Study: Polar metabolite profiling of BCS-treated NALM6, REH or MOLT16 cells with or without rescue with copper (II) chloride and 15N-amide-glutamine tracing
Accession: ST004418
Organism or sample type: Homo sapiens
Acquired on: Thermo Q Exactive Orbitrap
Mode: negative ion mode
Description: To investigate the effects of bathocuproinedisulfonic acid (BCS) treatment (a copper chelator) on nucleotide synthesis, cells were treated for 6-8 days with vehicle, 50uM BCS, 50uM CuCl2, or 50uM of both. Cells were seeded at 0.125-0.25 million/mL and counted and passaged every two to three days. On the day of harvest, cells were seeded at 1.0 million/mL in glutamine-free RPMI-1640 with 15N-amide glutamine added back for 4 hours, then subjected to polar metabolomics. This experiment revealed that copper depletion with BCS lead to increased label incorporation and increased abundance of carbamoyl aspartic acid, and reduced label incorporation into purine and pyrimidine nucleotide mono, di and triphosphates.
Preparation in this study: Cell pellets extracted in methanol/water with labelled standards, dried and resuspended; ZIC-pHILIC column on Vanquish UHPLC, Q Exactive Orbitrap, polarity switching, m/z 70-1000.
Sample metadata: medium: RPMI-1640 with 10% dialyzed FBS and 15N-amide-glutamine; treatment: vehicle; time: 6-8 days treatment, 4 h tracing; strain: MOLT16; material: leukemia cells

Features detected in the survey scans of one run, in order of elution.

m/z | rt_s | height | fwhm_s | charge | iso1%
554.009 | 417 | 2.1e5 | 20 | - | -
395.053 | 417 | 1.7e5 | 20 | - | -
80.780 | 417 | 1.4e5 | 7 | - | -
217.021 | 418 | 1.8e6 | 43 | 1 | 11
780.949 | 418 | 7.7e5 | 27 | - | -
187.023 | 418 | 6.0e5 | 32 | - | -
556.024 | 418 | 5.7e5 | 37 | - | -
316.040 | 418 | 5.1e5 | 32 | - | -
123.011 | 418 | 3.2e5 | 35 | - | -
353.008 | 418 | 1.8e5 | 9 | - | -
129.057 | 418 | 1.6e5 | 24 | - | -
307.003 | 418 | 1.6e5 | 7 | - | -
75.009 | 420 | 5.9e5 | 21 | - | -
553.006 | 421 | 7.4e5 | 25 | - | -
395.169 | 421 | 4.2e5 | 4 | 1 | 20
364.053 | 421 | 1.5e5 | 17 | - | -
275.028 | 421 | 1.4e5 | 4 | - | -
395.990 | 421 | 1.4e5 | 12 | - | -
727.998 | 423 | 1.0e6 | 25 | - | -
223.019 | 423 | 1.7e5 | 12 | - | -
363.012 | 423 | 1.7e5 | 15 | - | -
228.994 | 424 | 2.0e5 | 12 | - | -
363.017 | 424 | 2.0e5 | 31 | - | -
278.013 | 424 | 1.9e5 | 33 | - | -
159.016 | 424 | 1.8e5 | 32 | - | -
280.104 | 424 | 1.3e5 | 13 | - | -
537.011 | 426 | 1.3e6 | 29 | 1 | 24
145.016 | 426 | 1.1e6 | 15 | - | -
116.073 | 426 | 1.1e6 | 12 | - | -
748.976 | 426 | 2.6e5 | 10 | - | -
802.930 | 426 | 2.5e5 | 16 | - | -
577.003 | 427 | 1.9e5 | 18 | - | -
384.975 | 427 | 6.8e5 | 22 | 1 | 21
143.000 | 428 | 1.8e6 | 7 | - | -
75.009 | 428 | 1.6e6 | 6 | - | -
226.998 | 428 | 4.4e5 | 29 | - | -
394.764 | 428 | 2.8e5 | 10 | - | -
115.078 | 428 | 2.5e5 | 67 | - | -
171.140 | 428 | 2.4e5 | 28 | - | -
124.990 | 428 | 1.6e5 | 16 | - | -
